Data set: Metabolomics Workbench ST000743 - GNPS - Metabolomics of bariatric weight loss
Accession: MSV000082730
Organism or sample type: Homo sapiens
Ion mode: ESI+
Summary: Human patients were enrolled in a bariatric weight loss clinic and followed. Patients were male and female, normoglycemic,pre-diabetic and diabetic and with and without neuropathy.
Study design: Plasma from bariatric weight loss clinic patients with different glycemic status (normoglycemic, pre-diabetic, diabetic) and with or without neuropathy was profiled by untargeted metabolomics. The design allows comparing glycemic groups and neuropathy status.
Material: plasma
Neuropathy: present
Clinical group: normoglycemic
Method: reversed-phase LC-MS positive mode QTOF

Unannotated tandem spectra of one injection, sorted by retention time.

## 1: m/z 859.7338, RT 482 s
strong (>30%): 801.6846
medium (5-30%): 859.7374 184.0727

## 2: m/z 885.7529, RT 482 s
strong (>30%): 827.6876
medium (5-30%): 885.7413 825.6722 184.0704
weak (<5%): 826.6857 826.5776 823.6835

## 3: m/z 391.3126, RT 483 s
strong (>30%): 149.0235
medium (5-30%): 279.1583 167.0337
weak (<5%): 261.1496 113.1328 71.0870

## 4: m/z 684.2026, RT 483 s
strong (>30%): 684.2034
medium (5-30%): 429.0889 355.0662 341.0184
weak (<5%): 667.4868 667.4482 666.6445 643.2854 615.4130 611.3860 610.4232 563.0781 474.9975 400.9851 295.1157 281.0475 267.0076 266.9991 221.0819 207.0286 147.0670

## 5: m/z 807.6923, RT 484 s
strong (>30%): 807.6880
medium (5-30%): 748.6180 624.6277
weak (<5%): 790.5236 749.6503 748.4803 624.5740 624.4935 594.6219 185.0757 184.0734

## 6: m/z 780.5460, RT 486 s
strong (>30%): 780.5432 721.4761 600.6085 264.2675
medium (5-30%): 618.6176 602.6216 597.4860 588.6077 575.5028 354.3754 282.2779 252.2673
weak (<5%): 778.1744 250.2493 184.0715

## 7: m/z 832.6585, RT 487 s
strong (>30%): 773.5085 670.6594 669.6538 652.6524 649.5135 184.0733
medium (5-30%): 814.6793 774.6503 774.6158 773.6288 772.5995 668.6605 651.6501 634.6273 627.5328 185.0776
weak (<5%): 830.0408 668.6324

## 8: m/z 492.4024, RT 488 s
strong (>30%): 492.4094 102.1281
medium (5-30%): 475.4254 419.3473 149.0602 107.0473
weak (<5%): 419.3717 391.2907 167.0748 149.0235 60.0858

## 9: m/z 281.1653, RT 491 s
strong (>30%): 151.0274 150.0263 149.0216
medium (5-30%): 281.1663 207.0914 206.0894 205.0849
weak (<5%): 123.0308 122.0326 121.0276

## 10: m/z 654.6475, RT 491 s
strong (>30%): 636.6281 619.5479 339.2841 262.2603
medium (5-30%): 637.3309 637.3026 262.2453 59.0638

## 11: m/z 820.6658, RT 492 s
strong (>30%): 762.5981 184.0735
medium (5-30%): 815.6899 803.6644 802.7121 761.5988 761.5388 654.6125 637.6487 187.0821 186.0769 185.0726
weak (<5%): 803.7441 802.6830 766.6276 766.5933 761.4583 607.6274 125.0030

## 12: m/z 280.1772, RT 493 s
strong (>30%): 150.0263 149.0228
medium (5-30%): 206.0898 205.0867 121.0285
weak (<5%): 122.0315

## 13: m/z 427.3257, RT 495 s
strong (>30%): 427.3243
medium (5-30%): 418.3235 264.2711 222.0166 185.1125 162.9464
weak (<5%): 315.2522 105.0230 57.0741

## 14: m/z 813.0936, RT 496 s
strong (>30%): 794.6932 184.0739
medium (5-30%): 795.6882 650.6429 632.6310 614.6304 264.2617 185.0782
weak (<5%): 809.6396 650.6588 632.6141 602.6686 264.2786 124.9999

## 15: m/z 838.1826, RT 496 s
strong (>30%): 779.6138 778.6096 655.6204 654.6146
medium (5-30%): 838.1844

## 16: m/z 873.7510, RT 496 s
strong (>30%): 815.7009
medium (5-30%): 873.7562 184.0735

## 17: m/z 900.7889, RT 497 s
strong (>30%): 900.7845 841.6084
medium (5-30%): 842.7146 815.7012 717.6135 695.6359 184.0728
weak (<5%): 840.6863 837.6794

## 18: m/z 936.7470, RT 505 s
strong (>30%): 878.6978
medium (5-30%): 936.7473 851.6944 184.0734

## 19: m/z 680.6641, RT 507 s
strong (>30%): 680.6652 663.4523
medium (5-30%): 607.3886 551.3226 495.2642 59.0629
weak (<5%): 678.4899 662.6365 622.6066 604.6054 439.2029 264.2688

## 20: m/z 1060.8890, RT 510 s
strong (>30%): 1060.8820 670.6096
weak (<5%): 413.2647

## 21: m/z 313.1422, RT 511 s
strong (>30%): 313.1422 149.0227 91.0550
medium (5-30%): 205.0841
weak (<5%): 296.2032 296.1772 253.2210 239.0741 57.0726

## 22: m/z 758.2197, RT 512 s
strong (>30%): 758.2217 184.0724
medium (5-30%): 503.1076 429.0899 341.0189 281.0511
weak (<5%): 741.5291 415.0378 355.0716 326.9668 221.0857 207.0338 147.0667

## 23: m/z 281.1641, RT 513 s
strong (>30%): 151.0280 150.0267 149.0233
medium (5-30%): 281.1650 207.0916 206.0889
weak (<5%): 220.9825 205.0874 123.0331 122.0298 121.0292

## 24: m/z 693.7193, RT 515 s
strong (>30%): 693.7146 415.2725
medium (5-30%): 676.6675 675.6736 675.6482 658.5818 648.6246 630.6438 630.6104 606.6323 579.5494 579.5222 414.2660 413.2659 303.1346 302.1422 301.1408 264.2657 262.2544 88.1139
weak (<5%): 631.6182 606.5969

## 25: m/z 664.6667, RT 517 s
strong (>30%): 646.6398 608.3943 552.3304 496.2681
medium (5-30%): 495.2675 440.2014 439.2009 279.2878 278.2850
weak (<5%): 647.5627 645.6342 644.6124 629.5740 629.5462 629.5128 628.6311 607.3799 551.3481 551.3167 384.1487 298.2967 280.2916

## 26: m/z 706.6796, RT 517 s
strong (>30%): 706.6790
medium (5-30%): 385.3467 59.0626
weak (<5%): 704.4236 689.5870 689.5468 671.5475 648.6212 647.5405 630.6222 367.3394 339.2820 333.2814 262.2526 243.2189 203.1835 189.1630 161.1313 135.1183

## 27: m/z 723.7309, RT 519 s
strong (>30%): 723.7328
medium (5-30%): 663.4526 636.6288 618.6178 88.1134
weak (<5%): 721.4136 706.4840 607.3967 600.6089 551.3402 495.2662 370.3577 282.2785 264.2674 59.0620

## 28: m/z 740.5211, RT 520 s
strong (>30%): 658.6112
medium (5-30%): 740.5316 619.6219 361.2744 282.2771
weak (<5%): 722.5154 350.3386

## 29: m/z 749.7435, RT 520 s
strong (>30%): 749.7470
medium (5-30%): 650.6261 644.6139 309.3011 88.1136
weak (<5%): 731.5889 708.3694 708.3360 706.1064 662.6608 662.6239 658.6190 644.6434 632.6323 618.6207 433.3323 386.2721 308.3053 308.2889 282.2838 184.0757

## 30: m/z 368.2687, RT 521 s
strong (>30%): 89.1148 88.1120
medium (5-30%): 326.2081 199.9722 199.9560 102.0898 90.0928
weak (<5%): 323.3169 90.1226

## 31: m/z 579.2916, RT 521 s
strong (>30%): 301.1405
medium (5-30%): 579.2930

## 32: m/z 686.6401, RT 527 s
strong (>30%): 686.6389
medium (5-30%): 391.2832
weak (<5%): 523.4562 408.3026 296.1900 279.1573 261.1434 205.0863 167.0319 149.0250

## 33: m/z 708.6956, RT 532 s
strong (>30%): 708.6959
medium (5-30%): 632.6303 59.0632
weak (<5%): 706.4377 650.6432 614.6231 264.2678

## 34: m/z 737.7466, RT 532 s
strong (>30%): 737.7496
medium (5-30%): 650.6425 632.6321 88.1133
weak (<5%): 735.4074 614.6257 264.2676

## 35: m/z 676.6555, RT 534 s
strong (>30%): 676.6491 658.6469
medium (5-30%): 640.6381 292.2986 264.2678
weak (<5%): 310.3114

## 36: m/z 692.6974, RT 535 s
strong (>30%): 692.7011 414.2698 413.2653
medium (5-30%): 657.5659 302.1448 301.1429 59.0629
weak (<5%): 675.6036 674.6556 674.6409 634.6498 577.5300 393.3308 339.2847

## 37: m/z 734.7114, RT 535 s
strong (>30%): 734.7126
medium (5-30%): 633.6393 184.0741
weak (<5%): 717.6663 716.7025 716.5853 674.6594 674.6221 658.6426 635.6499 633.5937 632.6249 615.6538 615.6164 609.2883 609.2757 573.4926 519.4324 264.2687 185.0809 88.1129 59.0633

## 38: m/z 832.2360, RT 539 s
strong (>30%): 832.2359
medium (5-30%): 773.5040 649.5109 355.0699 281.0506
weak (<5%): 815.2170 772.6242 772.5992 686.6431 648.5246 627.5365 577.1428 577.1155 503.1028 429.0893 415.0343 400.9962 341.0174 267.0002 221.0827 184.0722 146.9823

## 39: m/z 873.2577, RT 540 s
strong (>30%): 873.2640
medium (5-30%): 786.6093 184.0742
weak (<5%): 841.7660 813.5973 813.4056 788.5585 786.6382 686.6339 185.0742 124.9979 59.0623

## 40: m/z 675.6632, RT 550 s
strong (>30%): 640.6270
medium (5-30%): 675.6645 360.3519
weak (<5%): 658.6383

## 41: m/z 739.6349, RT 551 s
strong (>30%): 681.6235 680.6196
medium (5-30%): 680.5074 640.6257 80.9485 59.0626
weak (<5%): 704.5755 581.5489

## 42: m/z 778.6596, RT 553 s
strong (>30%): 778.6547 743.6154
medium (5-30%): 761.6202 725.6089 696.5992 696.5735 473.3273 237.0400 221.0464
weak (<5%): 761.7575 761.6644 725.7092 725.6418 718.5976 680.5962 642.6289 641.6075 549.4813 461.2793 283.2608 209.0071 193.0136

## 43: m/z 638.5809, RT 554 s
strong (>30%): 621.3065 620.6535 509.1895
medium (5-30%): 621.6209 621.5989 620.6968 620.6047 603.5252 589.6096 565.2374 453.1252 369.3950 339.3018 335.1799 311.2879 283.3238 281.2816 271.2112 270.3075 269.3013 268.3034 85.1042

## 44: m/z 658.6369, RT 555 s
strong (>30%): 640.6282
medium (5-30%): 658.6442 360.3523

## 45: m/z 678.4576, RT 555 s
strong (>30%): 660.6656 643.6380
medium (5-30%): 642.6451 641.6294 362.3578 292.3004 264.2682
weak (<5%): 661.6516 363.3611 361.3547 310.3113

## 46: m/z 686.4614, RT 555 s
strong (>30%): 391.2854 279.1605 149.0240
medium (5-30%): 205.0867 167.0318
weak (<5%): 408.3109 296.1878 167.0420

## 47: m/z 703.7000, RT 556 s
strong (>30%): 184.0721
medium (5-30%): 685.6821 640.6666
weak (<5%): 701.3187 685.5630 629.6468 384.3300 343.2717 343.2578

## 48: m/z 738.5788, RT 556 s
strong (>30%): 738.5776
medium (5-30%): 680.6174
weak (<5%): 721.7039 721.6584 703.6777 703.5609 685.5707 680.8132 671.6138 661.6445 637.6682 580.5253 522.4516 481.4015 467.3970 438.3772 179.9985 102.1283 80.9491 59.0688 59.0618

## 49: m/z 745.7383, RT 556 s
strong (>30%): 745.7311
medium (5-30%): 727.6768 727.5835 184.0723 88.1135
weak (<5%): 727.7198 709.6967 687.5804 685.4466 680.6439 680.6107 641.6482 371.0966 311.3265 233.9534 184.0843 88.0790 88.0733 59.0643

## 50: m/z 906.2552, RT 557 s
strong (>30%): 906.2586
medium (5-30%): 429.0869 355.0683
weak (<5%): 889.2529 651.1389 597.4912 503.1078 415.0361 369.1231 341.0173 295.1003 281.0512 266.9998 221.0838 207.0305 147.0652

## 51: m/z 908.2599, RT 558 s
strong (>30%): 908.2587
medium (5-30%): 891.7029 599.5007 597.4861 431.0852 429.0887
weak (<5%): 891.2432 611.4592 503.1113 430.0883 357.0676 356.0718 355.0710 343.0145 342.0164 341.0159 283.0492 282.0527 281.0515 221.0838 207.0342 184.0735

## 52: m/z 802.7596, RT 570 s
strong (>30%): 802.7612
medium (5-30%): 784.7487 540.5383 538.5164 522.5212 520.5050
weak (<5%): 601.5300 587.4983 564.5379 548.5433 546.5405 546.5143 521.4974 505.4201 504.5094 502.4982 498.6658 284.2920 282.2787 264.2645 256.2649 184.0713

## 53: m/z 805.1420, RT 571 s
strong (>30%): 805.1478 522.5114 521.5092 501.6925 500.6876 415.2701 414.2662
medium (5-30%): 786.7788 786.7566 786.7260 746.5104 746.4769 746.4383 745.4638 745.1606 612.8853 542.5140 541.5390 524.5333 523.5360 523.4991 413.2691

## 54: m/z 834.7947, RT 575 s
strong (>30%): 523.4709
medium (5-30%): 817.6937 577.5180 549.4856 547.4701 184.0724
weak (<5%): 603.5333 589.4874 575.5049 561.4517 551.4956 521.4496 519.4441

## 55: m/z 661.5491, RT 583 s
strong (>30%): 661.5587
medium (5-30%): 579.2941 369.3485 301.1347
weak (<5%): 644.4622 643.6025 587.6108 573.5892 383.1602 383.1395 367.3375 301.1495 293.2065 275.2037 273.2573 257.2232 175.1487 165.1669 159.1152 148.1189 83.0861 81.0721

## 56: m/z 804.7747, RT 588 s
strong (>30%): 804.7678
medium (5-30%): 786.7668 603.5320 575.5020 540.5339 533.4544 522.5231 505.4225
weak (<5%): 745.4748 621.4834 589.5187 561.4874 548.5397 547.4726 531.4394 530.5284 507.4405 504.5113 414.2685 413.2666 284.2932 264.2674

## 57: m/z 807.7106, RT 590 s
strong (>30%): 807.7069
medium (5-30%): 789.7773 184.0744
weak (<5%): 790.7474 748.5638 748.4870 725.5777 624.5550 601.5176 551.5840 550.5583 550.4792 533.4608 532.5352 527.4730 523.5368 521.4429 508.4636 508.4202 285.3045 185.0760 59.0625

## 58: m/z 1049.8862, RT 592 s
strong (>30%): 1049.9005
medium (5-30%): 1031.9048 184.0734
weak (<5%): 1046.5526 1031.8418 966.5915 936.5724 899.7070 849.6935 793.6558 771.6250 769.6468 635.4522 631.6102 613.6138 265.2771

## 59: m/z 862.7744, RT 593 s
strong (>30%): 551.5028
medium (5-30%): 845.7220 589.4803 575.5004
weak (<5%): 577.5157 549.4858

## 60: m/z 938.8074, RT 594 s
strong (>30%): 921.7536 627.5320 625.5178
medium (5-30%): 623.5003 617.5145 615.4996 603.5317 339.2903
weak (<5%): 903.7416 651.5225 639.5004 629.5460 601.5172 577.5218 88.1124

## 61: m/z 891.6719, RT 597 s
strong (>30%): 891.6852
medium (5-30%): 874.7419 580.5272 579.5244 578.5197
weak (<5%): 618.5062 617.5038 577.5121 576.5080

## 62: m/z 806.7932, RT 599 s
strong (>30%): 788.7862 561.4860 550.5550 549.4872 547.4728 535.4742 533.4545 522.5240 509.4603
medium (5-30%): 591.5306 577.5163 575.5037 568.5674 563.4983 540.5402 521.4534 519.4451 507.4416 284.2946 184.0741
weak (<5%): 789.6834 537.4797

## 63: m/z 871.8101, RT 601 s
strong (>30%): 854.7291 600.5048 598.4897 597.4863 576.5044 575.5009 574.4891 573.4865
medium (5-30%): 868.9683 836.7209 602.5212 601.5181 599.5023 578.5179 572.4755 571.4710 337.2735 313.2733 262.2248 261.2212
weak (<5%): 263.2373 243.2107
